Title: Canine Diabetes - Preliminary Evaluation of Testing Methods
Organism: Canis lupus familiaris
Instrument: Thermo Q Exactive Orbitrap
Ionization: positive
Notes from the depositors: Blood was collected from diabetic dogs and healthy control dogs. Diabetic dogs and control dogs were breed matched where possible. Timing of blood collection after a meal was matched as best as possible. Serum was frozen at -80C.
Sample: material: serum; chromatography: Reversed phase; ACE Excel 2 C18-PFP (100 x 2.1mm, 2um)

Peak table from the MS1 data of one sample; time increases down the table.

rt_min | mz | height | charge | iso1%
14.63 | 302.1751 | 3.2e5 | 2 | 37
14.63 | 312.1589 | 6.9e5 | 2 | 40
14.63 | 310.1615 | 6.9e5 | 2 | 32
14.63 | 552.3292 | 4.7e5 | 2 | 65
14.63 | 321.1646 | 2.6e5 | 1 | 30
14.64 | 332.6723 | 7.7e5 | 2 | 36
14.64 | 90.5258 | 4.4e5 | - | -
14.64 | 309.6626 | 4.0e5 | - | -
14.64 | 424.3621 | 2.4e5 | 1 | 28
14.64 | 104.1068 | 8.2e5 | - | -
14.66 | 89.5065 | 7.2e5 | - | -
14.67 | 81.5204 | 3.9e5 | - | -
14.67 | 89.0081 | 4.6e5 | - | -
14.67 | 91.0083 | 3.0e5 | - | -
14.68 | 482.4040 | 4.9e5 | 1 | 33
14.68 | 81.5204 | 4.2e5 | - | -
14.68 | 111.0535 | 1.7e5 | - | -
14.70 | 85.0760 | 2.8e5 | - | -
14.70 | 110.9890 | 2.8e5 | - | -
14.70 | 313.1424 | 3.8e5 | 1 | 21
14.70 | 91.0082 | 3.0e5 | - | -
14.71 | 229.5822 | 3.7e5 | 2 | 28
14.71 | 230.5799 | 1.8e5 | - | -
14.71 | 209.0690 | 2.9e5 | 2 | 27
14.71 | 275.2574 | 1.6e5 | - | -
14.72 | 205.0854 | 9.5e5 | 1 | 14
14.72 | 385.2913 | 2.1e5 | - | -
14.73 | 228.2316 | 2.6e5 | - | -
14.73 | 550.3853 | 2.5e5 | 1 | 37
14.73 | 380.3359 | 4.5e5 | 1 | 28
14.73 | 363.3091 | 1.7e5 | 1 | 26
14.73 | 90.5258 | 5.1e5 | - | -
14.73 | 91.0083 | 3.2e5 | - | -
14.73 | 466.3282 | 3.0e5 | 1 | 27
14.74 | 89.0081 | 5.5e5 | - | -
14.75 | 91.0083 | 3.2e5 | - | -
14.75 | 92.5031 | 3.0e5 | - | -
14.75 | 352.2895 | 1.5e5 | 2 | 48
14.75 | 110.9911 | 2.1e5 | - | -
14.77 | 438.3778 | 8.3e5 | 1 | 26
14.77 | 256.2990 | 3.3e5 | - | -
14.77 | 421.3510 | 1.6e5 | 1 | 23
14.77 | 89.5066 | 7.6e5 | - | -
14.77 | 443.3332 | 3.8e5 | 1 | 25
14.77 | 85.0760 | 7.0e5 | - | -
14.77 | 103.0864 | 1.6e5 | - | -
14.78 | 140.0679 | 1.6e5 | - | -
14.79 | 109.0760 | 1.9e5 | - | -
14.79 | 91.0082 | 2.8e5 | - | -
14.80 | 89.0081 | 5.4e5 | - | -
14.80 | 91.0082 | 3.0e5 | - | -
14.80 | 70.9909 | 1.6e5 | - | -
14.80 | 336.3096 | 6.3e5 | 1 | 23
14.80 | 341.2652 | 3.3e5 | - | -
14.80 | 319.2833 | 2.8e5 | 1 | 21
14.81 | 445.1189 | 4.8e5 | 1 | 45
14.81 | 480.1561 | 4.1e5 | 1 | 44
14.81 | 110.0714 | 2.2e5 | - | -
14.81 | 463.1294 | 5.1e5 | 1 | 40
14.81 | 190.0709 | 1.6e5 | - | -
14.82 | 81.5204 | 4.1e5 | - | -
14.82 | 485.1114 | 2.5e5 | 1 | 51
14.82 | 70.9909 | 1.6e5 | - | -
14.82 | 91.0083 | 3.2e5 | - | -
14.83 | 92.5031 | 2.5e5 | - | -
14.83 | 286.3095 | 3.1e5 | 1 | 19
14.83 | 85.0759 | 3.0e5 | - | -
14.84 | 399.3068 | 5.1e5 | 1 | 25
14.85 | 89.0080 | 5.1e5 | - | -
14.85 | 377.3249 | 3.3e5 | 1 | 28
14.85 | 394.3517 | 1.1e6 | 1 | 26
14.86 | 254.2469 | 1.8e5 | 1 | 19
14.87 | 70.9910 | 1.8e5 | - | -
14.87 | 704.5756 | 1.5e5 | - | -
14.88 | 424.3407 | 4.9e5 | - | -
14.88 | 420.7444 | 2.5e5 | - | -
14.88 | 89.0081 | 5.0e5 | - | -
14.88 | 638.4012 | 1.6e5 | 1 | 44
14.89 | 110.9888 | 2.7e5 | - | -
14.90 | 85.0759 | 3.1e5 | - | -
14.90 | 89.5066 | 6.6e5 | - | -
14.91 | 97.0760 | 2.9e5 | - | -
14.91 | 89.0080 | 4.6e5 | - | -
14.91 | 91.0081 | 3.0e5 | - | -
14.91 | 275.2572 | 2.2e5 | 1 | 16
14.92 | 84.0575 | 1.7e5 | - | -
14.92 | 355.2806 | 4.9e5 | 1 | 26
14.92 | 333.2985 | 3.7e5 | 1 | 24
14.92 | 350.3254 | 9.8e5 | 1 | 23
14.93 | 71.0852 | 2.4e5 | - | -
14.93 | 111.0536 | 1.7e5 | - | -
14.93 | 85.0759 | 5.0e5 | - | -
14.93 | 91.0083 | 3.2e5 | - | -
14.94 | 304.2982 | 2.5e5 | 1 | 28
14.94 | 241.8845 | 1.6e5 | - | -
14.95 | 574.5748 | 2.3e5 | 1 | 43
14.95 | 299.2558 | 2.2e5 | - | -
14.95 | 242.6775 | 2.2e5 | 2 | 51
14.95 | 71.0853 | 3.8e5 | - | -
14.95 | 108.5175 | 2.9e5 | - | -
